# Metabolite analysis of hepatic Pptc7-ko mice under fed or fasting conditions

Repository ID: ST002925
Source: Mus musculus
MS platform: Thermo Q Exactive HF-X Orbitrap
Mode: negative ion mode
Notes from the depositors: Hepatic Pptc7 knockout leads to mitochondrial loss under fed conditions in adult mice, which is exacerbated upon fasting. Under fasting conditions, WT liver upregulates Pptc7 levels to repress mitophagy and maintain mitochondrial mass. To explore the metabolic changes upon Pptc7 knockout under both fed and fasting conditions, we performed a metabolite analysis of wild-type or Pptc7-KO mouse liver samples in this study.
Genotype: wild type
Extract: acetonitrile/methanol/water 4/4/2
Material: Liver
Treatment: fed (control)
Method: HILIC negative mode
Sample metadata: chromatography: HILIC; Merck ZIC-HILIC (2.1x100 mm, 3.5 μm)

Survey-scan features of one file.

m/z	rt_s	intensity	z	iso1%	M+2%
448.8466	135	7.1e5	-	-	-
196.9023	135	7.1e5	-	-	-
171.1385	135	7.1e5	-	-	-
791.5434	135	7.0e5	-	-	-
512.7847	135	6.8e5	-	-	-
178.0504	135	6.6e5	-	-	-
174.9541	135	3.5e6	-	-	-
309.0954	135	3.2e6	1	15	-
494.8286	135	2.8e6	-	-	-
572.8050	135	2.4e6	1	51	34
621.4016	135	1.1e6	-	-	-
463.9993	135	1.1e6	-	-	-
201.1129	135	9.1e5	-	-	-
173.9569	136	5.5e6	1	16	-
315.8728	137	7.2e5	-	-	-
185.0120	137	4.1e6	-	-	-
231.0193	137	1.5e6	-	-	-
155.9462	137	1.4e6	-	-	-
374.8400	137	8.5e5	-	-	-
496.8264	137	6.5e5	-	-	-
474.8532	138	1.8e6	-	-	-
336.9099	138	1.5e6	-	-	-
267.0933	138	1.2e6	-	-	-
594.7893	138	1.1e6	-	-	-
495.8278	138	9.7e5	-	-	-
156.9435	138	9.6e5	-	-	-
672.7665	138	7.6e5	-	-	-
550.3601	138	7.6e5	-	-	-
732.7333	138	6.7e5	-	-	-
452.8721	138	6.6e5	-	-	-
233.9783	139	6.8e5	-	-	-
314.8736	139	3.1e6	-	-	-
392.9055	139	2.5e6	-	-	-
332.8842	139	2.4e6	-	-	-
254.9066	139	2.0e6	-	-	-
514.4873	139	1.4e6	-	-	-
434.8070	139	1.1e6	-	-	-
396.9314	139	1.1e6	-	-	-
148.9059	139	1.0e6	-	-	-
514.8363	139	7.4e5	-	-	-
119.9752	140	4.0e6	-	-	-
233.1539	140	7.0e5	-	-	-
124.0065	141	2.1e6	-	-	-
196.0903	141	9.6e5	-	-	-
393.9047	141	6.4e5	-	-	-
135.0497	141	4.2e6	-	-	-
135.9702	141	3.6e6	-	-	-
514.0722	141	2.3e6	-	-	-
414.8875	141	1.7e6	-	-	-
514.5077	141	1.6e6	-	-	-
107.0354	141	1.4e6	-	-	-
513.6735	141	8.8e5	-	-	-
654.8104	141	7.5e5	-	-	-
119.9752	142	3.8e6	-	-	-
254.9611	142	3.5e6	-	-	-
315.9270	142	2.0e6	-	-	-
91.0292	142	1.0e6	-	-	-
297.0453	142	7.4e5	-	-	-
229.0356	142	4.7e6	2	27	-
146.9076	142	2.4e6	-	-	-
112.0144	142	1.9e6	-	-	-
172.0358	142	1.9e6	-	-	-
534.8198	142	8.9e5	-	-	-
450.8353	142	6.7e5	-	-	-
215.0419	143	1.3e6	-	-	-
316.9241	143	1.2e6	-	-	-
84.9502	143	4.7e6	-	-	-
97.0034	143	2.2e6	-	-	-
147.0291	144	4.0e6	-	-	-
183.0154	144	2.1e6	-	-	-
135.0435	144	1.4e6	-	-	-
456.8443	144	1.1e6	1	30	-
376.8913	144	9.4e5	-	-	-
83.0241	144	9.1e5	-	-	-
226.1446	144	8.9e5	-	-	-
514.0714	144	2.4e6	1	39	-
489.2824	144	6.9e5	-	-	-
511.4297	144	6.7e5	-	-	-
85.0034	145	2.7e6	-	-	-
514.4871	145	1.4e6	-	-	-
178.0715	145	9.9e5	-	-	-
126.9042	145	7.8e5	-	-	-
167.9789	145	7.1e5	-	-	-
276.9430	145	6.7e5	-	-	-
210.0252	146	7.2e5	-	-	-
198.0615	147	7.2e5	-	-	-
515.0343	147	3.4e6	1	28	-
513.5237	147	2.9e6	-	-	-
514.5090	148	1.6e6	-	-	-
116.9336	148	3.3e6	-	-	-
91.0292	148	1.0e6	-	-	-
612.2602	148	8.4e5	-	-	-
116.9276	149	3.8e6	-	-	-
119.9752	149	3.6e6	-	-	-
514.5252	150	9.3e5	-	-	-
678.2917	150	7.7e5	-	-	-
122.9748	150	3.7e6	-	-	-
600.2658	150	9.7e5	-	-	-
173.0393	150	7.0e5	-	-	-
210.0603	150	6.4e5	-	-	-
384.1529	150	6.4e5	-	-	-
135.0497	151	3.3e6	-	-	-
370.1002	151	6.6e5	-	-	-
127.8965	151	6.6e5	-	-	-
171.0423	151	1.7e6	-	-	-
68.0132	151	1.5e6	-	-	-
125.8992	153	1.9e6	-	-	-
668.3106	153	9.0e5	1	32	-
210.9314	153	7.4e5	-	-	-
513.6749	153	6.6e5	-	-	-
158.8702	153	6.4e5	-	-	-
213.0377	154	3.8e6	1	12	-
134.8644	154	8.2e5	-	-	-
572.2435	154	8.6e5	-	-	-
237.0331	155	2.4e6	2	26	-
513.5299	155	2.1e6	-	-	-
132.8670	155	1.2e6	-	-	-
142.0139	155	7.2e5	-	-	-
116.9716	155	6.9e5	-	-	-
123.9012	155	4.5e6	-	-	-
130.9564	155	1.0e6	-	-	-
119.9461	155	1.0e6	-	-	-
295.0418	155	7.7e5	-	-	-
515.0549	155	7.5e5	-	-	-
599.2624	156	3.5e6	-	-	-
286.9120	156	7.1e5	-	-	-
116.0245	156	1.7e6	-	-	-
208.9343	157	2.0e6	-	-	-
514.5047	158	1.0e6	-	-	-
75.0078	159	3.8e6	-	-	-
91.0292	159	1.2e6	-	-	-
112.9984	159	9.0e5	-	-	-
118.0582	161	1.1e6	-	-	-
94.9797	162	4.4e6	-	-	-
515.0311	163	1.0e6	-	-	-
500.2693	164	5.2e6	1	29	-
119.9752	164	2.7e6	-	-	-
361.2022	164	1.4e6	-	-	-
91.0292	164	1.1e6	-	-	-
186.1131	164	6.9e5	-	-	-
199.0584	164	6.6e5	-	-	-
163.0176	165	4.5e6	-	-	-
555.2729	165	2.3e6	1	29	-
629.3333	165	8.8e5	1	45	-
288.6197	165	8.5e5	-	-	-
136.0066	165	2.7e6	-	-	-
217.8780	166	9.8e5	-	-	-
146.8496	168	6.9e5	-	-	-
122.9749	170	4.4e6	-	-	-
276.9690	171	1.3e6	-	-	-
638.2626	171	6.5e5	-	-	-
116.9336	172	3.0e6	-	-	-
167.9311	172	8.0e5	-	-	-
128.0093	173	7.5e5	-	-	-
91.0292	174	1.0e6	-	-	-
509.2893	175	8.0e5	-	-	-
92.0245	176	1.6e6	-	-	-
119.9752	177	2.5e6	-	-	-
513.0111	177	1.1e6	1	32	-
511.5180	177	1.8e6	1	32	-
385.2235	178	4.8e6	1	27	-
670.2902	178	1.0e6	-	-	-
510.2533	178	1.8e6	-	-	-
157.0124	178	7.0e5	-	-	-
299.0375	178	6.6e5	-	-	-
200.1288	179	9.9e5	-	-	-
91.0292	182	1.2e6	-	-	-
117.0548	182	4.1e6	-	-	-
123.9012	182	2.5e6	-	-	-
119.9752	183	2.7e6	-	-	-
597.2478	183	8.5e5	-	-	-
507.2735	183	8.2e5	-	-	-
175.0242	183	1.9e6	-	-	-
347.0734	184	3.9e6	-	-	-
885.5510	184	1.1e6	-	-	-
778.3211	184	7.2e5	1	36	-
513.0353	184	6.8e5	-	-	-
116.0245	185	1.7e6	-	-	-
91.0292	185	1.2e6	-	-	-
201.1130	186	6.6e5	-	-	-
256.9774	187	1.4e6	-	-	-
75.0078	187	3.8e6	-	-	-
117.0548	187	3.6e6	-	-	-
119.9752	187	2.7e6	-	-	-
256.9859	187	6.5e5	-	-	-
171.0518	188	1.2e6	-	-	-
112.0144	190	6.8e5	-	-	-
84.9502	191	4.0e6	-	-	-
115.0392	191	1.4e6	-	-	-
96.0194	191	1.0e6	-	-	-
122.9749	192	3.4e6	-	-	-
136.0276	193	1.4e6	-	-	-
92.0245	193	3.5e6	-	-	-
217.0341	193	2.4e6	1	9	-
242.8165	193	7.6e5	-	-	-
511.2563	193	6.8e5	-	-	-
379.1010	194	5.0e6	1	16	-
371.2077	194	2.8e6	1	22	-
220.0086	194	1.6e6	-	-	-
401.0830	194	1.5e6	1	18	-
